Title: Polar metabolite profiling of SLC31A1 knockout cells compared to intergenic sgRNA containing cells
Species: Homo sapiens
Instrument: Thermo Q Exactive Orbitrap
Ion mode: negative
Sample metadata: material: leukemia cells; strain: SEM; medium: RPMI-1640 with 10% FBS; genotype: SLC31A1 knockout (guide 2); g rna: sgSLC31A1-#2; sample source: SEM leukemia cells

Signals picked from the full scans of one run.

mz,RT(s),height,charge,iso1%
113.024,520,1.1e5,-,-
188.986,520,1.1e5,-,-
212.928,520,9.6e4,-,-
390.981,521,1.0e6,1,17
215.033,521,9.6e5,-,-
390.036,521,8.7e5,-,-
172.958,521,7.2e5,-,-
146.018,521,7.2e5,-,-
330.919,521,5.1e5,-,-
312.908,521,5.0e5,1,33
193.035,521,4.8e5,-,-
288.909,521,4.5e5,-,-
154.947,521,3.9e5,-,-
422.004,521,3.8e5,-,-
217.030,521,3.5e5,-,-
389.985,521,3.5e5,-,-
290.088,521,3.2e5,-,-
162.839,521,2.8e5,-,-
321.083,521,2.7e5,-,-
263.041,521,2.5e5,-,-
203.014,521,2.5e5,-,-
294.009,521,2.4e5,-,-
332.916,521,2.3e5,-,-
142.999,521,2.2e5,-,-
196.986,521,2.2e5,-,-
250.007,521,2.1e5,-,-
139.040,521,2.0e5,-,-
319.067,521,1.9e5,-,-
336.899,521,1.8e5,-,-
310.970,521,1.7e5,-,-
276.932,521,1.6e5,-,-
450.948,521,1.6e5,-,-
275.041,521,1.5e5,-,-
197.958,521,1.4e5,-,-
156.030,521,1.3e5,-,-
211.931,521,1.3e5,-,-
218.067,521,1.3e5,-,-
367.058,521,1.3e5,-,-
170.046,521,1.3e5,-,-
292.891,521,1.2e5,-,-
